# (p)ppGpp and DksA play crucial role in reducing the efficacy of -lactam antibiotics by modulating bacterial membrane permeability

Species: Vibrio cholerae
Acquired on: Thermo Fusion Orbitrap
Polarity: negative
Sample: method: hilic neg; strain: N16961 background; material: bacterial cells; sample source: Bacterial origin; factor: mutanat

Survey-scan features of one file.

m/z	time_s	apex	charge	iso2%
254.891	698	5.9e3	-	-
85.029	700	4.7e3	-	-
548.873	700	4.4e3	-	-
228.008	700	4.2e3	-	-
154.947	702	6.8e3	-	-
199.098	702	5.0e3	-	-
476.882	702	4.5e3	-	-
588.809	702	4.3e3	-	-
392.797	703	5.9e3	-	-
164.021	705	5.9e3	-	-
134.047	707	4.1e4	-	-
458.800	707	5.4e3	-	-
82.030	707	4.7e3	-	-
112.051	707	4.4e3	-	-
129.056	709	3.6e4	-	-
135.031	709	6.8e3	-	-
452.818	709	4.6e3	-	-
130.087	712	1.7e4	-	-
223.082	712	7.0e3	-	-
380.889	712	4.7e3	-	-
236.971	714	5.0e3	-	-
484.842	714	4.9e3	-	-
299.007	714	4.6e3	-	-
98.967	716	5.4e4	-	-
492.856	716	4.8e3	-	-
115.040	718	3.5e4	-	-
143.071	718	3.1e4	1	-
654.864	718	5.5e3	-	-
574.859	718	5.1e3	-	-
662.767	719	4.6e3	-	-
514.819	721	5.2e3	-	-
220.793	721	4.9e3	-	-
534.839	721	4.6e3	-	-
354.841	721	4.6e3	-	-
608.772	721	4.5e3	-	-
177.092	721	4.4e3	-	-
375.249	723	5.3e3	-	-
163.076	723	4.6e3	-	-
338.989	723	4.3e3	-	-
127.076	725	4.6e3	-	-
98.967	726	5.3e4	-	-
83.025	726	3.1e4	-	-
624.747	726	5.1e3	-	-
264.914	726	4.7e3	-	-
540.746	728	6.0e3	-	-
136.051	728	5.5e3	-	-
167.071	728	5.3e3	-	-
157.087	730	3.2e4	-	-
378.865	732	6.2e3	-	-
254.942	733	5.2e3	-	-
248.869	733	4.8e3	-	-
130.957	733	4.3e3	-	-
336.894	737	4.8e3	-	-
322.744	737	4.6e3	-	-
267.197	739	4.3e3	-	-
291.028	740	1.1e4	-	-
184.994	740	4.9e3	-	-
129.056	742	3.1e4	-	-
143.071	742	3.1e4	-	-
222.968	742	9.6e3	-	-
199.098	742	4.2e3	-	-
127.001	744	4.4e4	-	-
169.087	744	6.1e3	-	-
74.962	744	4.7e3	-	-
220.887	746	5.1e3	-	-
348.786	746	4.9e3	-	-
412.883	746	4.8e3	-	-
338.775	746	4.8e3	-	-
510.795	746	4.7e3	-	-
590.815	746	4.4e3	-	-
330.872	746	4.3e3	-	-
380.890	746	4.2e3	-	-
115.040	748	3.6e4	-	-
129.056	748	3.3e4	-	-
114.980	748	1.9e4	-	-
402.756	748	4.5e3	-	-
400.758	748	4.4e3	-	-
101.024	749	4.2e4	-	-
132.057	749	4.3e3	-	-
93.009	751	7.8e3	-	-
122.036	751	6.6e3	-	-
588.751	751	5.8e3	-	-
133.950	751	5.8e3	-	-
123.020	751	4.3e3	-	-
127.001	753	4.9e4	-	-
134.047	753	3.9e4	1	-
428.857	753	5.5e3	-	-
506.748	753	5.2e3	-	-
240.798	753	4.6e3	-	-
161.945	753	4.5e3	-	-
352.997	753	4.3e3	-	-
112.023	755	5.4e3	-	-
624.746	755	5.3e3	-	-
436.871	755	4.6e3	-	-
392.855	755	4.5e3	-	-
157.051	756	4.2e3	-	-
158.090	756	4.2e3	-	-
482.844	758	9.2e3	-	-
143.978	758	5.0e3	-	-
490.774	758	4.9e3	-	-
306.853	760	4.6e3	-	-
147.030	760	4.4e3	-	-
125.900	762	6.4e3	-	-
254.942	762	6.0e3	-	-
320.804	762	5.1e3	-	-
117.955	762	4.2e3	-	-
408.771	763	4.8e3	-	-
88.040	765	1.4e4	-	-
98.967	767	5.3e4	-	-
180.088	767	5.7e3	-	-
270.216	767	5.4e3	-	-
139.051	769	4.2e3	-	-
127.040	771	5.8e3	-	-
436.862	771	4.3e3	-	-
115.040	772	3.3e4	-	-
170.902	772	6.8e3	-	-
123.009	772	5.3e3	-	-
622.750	772	4.8e3	-	-
208.994	772	4.5e3	-	-
86.025	774	6.1e3	-	-
574.859	774	4.5e3	-	-
330.898	774	4.3e3	-	-
124.051	774	4.3e3	-	-
146.046	776	5.2e3	-	-
306.835	776	4.7e3	-	-
215.033	776	4.3e3	-	-
228.848	777	7.7e3	-	-
522.779	777	4.9e3	-	-
241.181	779	5.9e3	-	-
112.897	779	4.8e3	-	-
518.699	779	4.3e3	-	-
98.967	781	5.2e4	-	-
384.784	781	5.5e3	-	-
400.758	781	4.5e3	-	-
473.219	781	4.4e3	-	-
144.045	781	4.4e3	-	-
157.052	781	4.4e3	-	-
142.917	781	4.3e3	-	-
326.188	781	4.3e3	-	-
320.804	781	4.2e3	-	-
322.744	783	4.4e3	-	-
272.970	785	4.4e3	-	-
662.767	785	4.3e3	-	-
98.967	786	5.0e4	-	-
670.838	786	5.9e3	-	-
162.940	786	4.4e3	-	-
474.941	786	4.4e3	-	-
314.906	786	4.3e3	-	-
420.779	786	4.3e3	-	-
134.036	788	6.1e3	-	-
183.103	788	5.2e3	-	-
502.725	788	4.8e3	-	-
134.944	790	5.8e3	-	-
177.092	790	5.1e3	-	-
604.783	790	5.0e3	-	-
476.881	790	4.7e3	-	-
164.035	790	4.3e3	-	-
101.024	792	4.5e4	-	-
115.040	792	3.7e4	-	-
143.071	792	3.5e4	-	-
279.233	793	4.7e3	-	-
107.025	797	6.6e3	-	-
630.819	799	4.4e3	-	-
191.108	801	5.9e3	-	-
484.842	801	5.7e3	-	-
378.865	801	5.2e3	-	-
161.945	801	4.3e3	-	-
98.967	802	5.2e4	-	-
290.936	802	6.2e3	-	-
137.035	804	1.4e4	-	-
306.854	804	5.5e3	-	-
123.020	804	5.0e3	-	-
410.826	804	4.7e3	-	-
83.025	806	3.2e4	-	-
143.071	806	3.0e4	1	-
338.775	806	4.5e3	-	-
158.090	806	4.5e3	-	-
416.899	806	4.4e3	-	-
476.862	806	4.3e3	-	-
85.029	808	6.0e3	-	-
152.046	808	4.4e3	-	-
380.889	808	4.2e3	-	-
108.902	809	5.1e4	-	-
94.030	809	4.9e3	-	-
135.895	809	4.2e3	-	-
171.103	811	3.3e4	-	-
484.842	811	4.2e3	-	-
213.186	813	5.0e3	-	-
622.749	814	4.3e3	-	-
98.967	816	5.1e4	-	-
135.031	816	4.6e3	-	-
129.056	818	4.0e4	-	-
130.957	818	5.0e3	-	-
127.001	820	4.6e4	-	-
312.927	820	6.1e3	-	-
221.067	820	5.0e3	-	-
428.857	821	4.4e3	-	-
320.747	821	4.2e3	-	-
372.813	823	5.5e3	-	-
564.790	827	9.2e3	-	-
588.835	827	7.9e3	-	-
108.902	829	5.4e4	-	-
142.051	829	8.6e3	-	-
150.948	829	5.0e3	-	-
468.924	829	4.2e3	-	-
490.857	830	1.2e4	-	-
460.797	830	5.5e3	-	-
157.052	830	4.3e3	-	-
162.940	830	4.2e3	-	-
348.786	832	5.5e3	-	-
72.009	832	4.5e3	-	-
330.898	834	5.5e3	-	-
155.046	834	4.5e3	-	-
127.001	836	4.6e4	-	-
125.035	837	1.0e4	-	-
134.036	837	4.9e3	-	-
410.826	837	4.3e3	-	-
129.056	839	3.7e4	-	-
299.007	839	5.3e3	-	-
588.751	839	5.1e3	-	-
108.020	841	4.5e3	-	-
98.967	842	5.1e4	-	-
121.041	842	4.5e3	-	-
662.767	844	8.4e3	-	-
94.030	844	4.2e3	-	-
113.024	846	9.9e3	-	-
157.994	847	5.4e4	-	-
236.971	847	5.0e3	-	-
346.928	847	4.6e3	-	-
324.982	847	4.2e3	-	-
394.878	849	8.9e3	-	-
622.749	849	4.8e3	-	-
143.978	849	4.7e3	-	-
213.186	851	4.3e3	-	-
444.941	855	5.4e3	-	-
290.936	855	4.8e3	-	-
234.976	856	1.3e4	-	-
155.071	858	6.0e3	-	-
470.790	858	4.3e3	-	-
648.773	860	5.0e3	-	-
604.783	860	4.3e3	-	-
174.992	861	3.9e4	-	-
269.212	861	2.4e4	-	-
272.970	863	5.9e3	-	-
428.857	863	4.5e3	-	-
129.019	865	5.5e3	-	-
135.031	865	4.7e3	-	-
103.003	865	4.3e3	-	-
522.779	867	4.3e3	-	-
140.035	868	5.6e3	-	-
112.051	868	4.4e3	-	-
370.833	872	1.7e4	-	-
506.748	872	5.3e3	-	-
225.186	872	5.1e3	-	-
119.947	874	4.2e3	-	-
98.967	877	5.3e4	-	-
130.957	877	5.2e3	-	-
75.009	879	3.4e4	-	-
352.997	882	5.8e3	-	-
326.111	882	5.5e3	-	-
164.035	882	4.7e3	-	-
530.793	884	4.9e3	-	-
492.856	884	4.7e3	-	-
296.919	884	4.4e3	-	-
143.071	887	3.7e4	-	-
199.098	887	4.9e3	-	-
102.957	887	4.7e3	-	-
127.001	889	4.2e4	-	-
468.868	889	6.2e3	-	-
114.056	891	4.5e3	-	-
158.082	893	5.3e3	-	-
98.025	900	2.6e4	-	-
506.889	900	6.4e3	-	-
378.865	900	4.4e3	-	-
328.901	902	9.9e3	-	-
177.092	902	4.7e3	-	-
191.108	903	5.3e3	-	-
274.854	903	4.3e3	-	-
220.996	905	4.5e3	-	-
134.047	907	3.9e4	-	-
127.001	907	3.8e4	-	-
185.155	907	5.5e3	-	-
550.796	907	5.0e3	-	-
382.886	907	4.7e3	-	-
219.176	908	4.7e3	-	-
299.007	910	4.8e3	-	-
246.872	912	8.0e3	-	-
566.788	912	7.7e3	-	-
98.967	914	4.9e4	-	-
112.999	914	6.7e3	-	-
532.842	914	5.5e3	-	-
375.249	914	4.5e3	-	-
115.040	915	4.4e4	-	-
134.036	915	4.6e3	-	-
410.910	915	4.4e3	-	-
214.950	915	4.2e3	-	-
215.033	917	4.4e3	-	-
144.066	919	6.1e3	-	-
141.030	919	5.7e3	-	-
102.019	923	1.1e4	-	-
248.869	923	4.6e3	-	-
129.056	924	3.7e4	-	-
145.050	924	5.9e3	-	-
272.970	924	5.1e3	-	-
122.036	926	6.0e3	-	-
410.903	926	4.2e3	-	-
157.087	928	3.5e4	-	-
606.778	928	5.6e3	-	-
638.722	928	4.9e3	-	-
176.936	930	4.5e3	-	-
446.764	931	4.7e3	-	-
396.981	931	4.7e3	-	-
203.023	933	1.1e4	-	-
98.967	935	4.9e4	-	-
128.035	935	1.5e4	-	-
338.775	935	4.5e3	-	-
214.950	937	4.3e3	-	-
622.749	937	4.2e3	-	-
299.003	938	6.9e3	-	-
264.914	938	4.3e3	-	-
127.001	940	4.2e4	-	-
180.840	940	5.1e3	-	-
492.855	940	4.9e3	-	-
278.987	940	4.9e3	-	-
145.087	942	1.1e4	-	-
108.020	944	4.7e3	-	-
135.031	944	4.3e3	-	-
98.025	946	2.8e4	-	-
130.051	946	7.2e3	-	-
648.791	946	4.9e3	-	-
294.903	947	4.7e4	-	-
112.051	949	4.6e3	-	-
127.001	951	3.8e4	-	-
83.025	951	2.7e4	-	-
270.216	951	5.0e3	-	-
254.891	951	4.8e3	-	-
410.910	951	4.3e3	-	-
75.009	953	4.1e4	-	-
129.056	953	3.7e4	-	-
88.004	953	1.0e4	-	-
141.092	953	5.5e3	-	-
410.826	953	4.5e3	-	-
159.066	953	4.3e3	-	-
115.040	954	3.9e4	-	-
352.997	954	4.3e3	-	-
141.056	956	5.2e3	-	-
309.171	958	4.6e3	-	-
241.181	960	6.4e3	-	-
588.751	961	4.8e3	-	-
238.801	963	4.4e3	-	-
250.982	963	4.3e3	-	-
98.967	965	4.8e4	-	-
458.910	965	4.8e3	-	-
133.950	965	4.4e3	-	-
159.992	967	7.1e3	-	-
135.031	967	4.4e3	-	-
82.030	967	4.4e3	-	-
127.001	968	3.8e4	-	-
199.098	968	5.0e3	-	-
510.934	968	4.8e3	-	-
221.150	968	4.2e3	-	-
267.197	970	4.4e3	-	-
574.840	974	4.5e3	-	-
314.980	977	1.1e4	-	-
98.967	979	5.0e4	-	-
171.066	981	6.8e3	-	-
296.901	982	1.4e4	-	-
232.976	982	4.7e3	-	-
148.061	984	7.5e3	-	-
236.971	984	5.8e3	-	-
426.878	984	5.0e3	-	-
382.886	984	4.7e3	-	-
215.033	984	4.3e3	-	-
134.047	986	3.9e4	-	-
158.090	986	5.0e3	-	-
312.849	986	4.5e3	-	-
125.900	986	4.4e3	-	-
420.721	988	4.8e3	-	-
140.035	988	4.8e3	-	-
183.103	989	5.9e3	-	-
164.035	989	5.7e3	-	-
157.051	989	4.9e3	-	-
191.056	989	4.4e3	-	-
232.837	991	4.8e3	-	-
202.026	995	9.3e3	-	-
156.005	995	4.3e3	-	-
98.967	996	5.0e4	-	-
129.056	996	3.8e4	-	-
127.001	996	3.7e4	-	-
412.957	996	7.7e3	-	-
290.936	996	4.9e3	-	-
330.880	996	4.6e3	-	-
254.968	998	2.0e4	-	-
267.197	998	4.8e3	-	-
662.767	998	4.7e3	-	-
484.842	1000	5.2e3	-	-
490.774	1000	4.6e3	-	-
306.853	1000	4.3e3	-	-
102.957	1002	4.6e3	-	-
125.900	1002	4.4e3	-	-
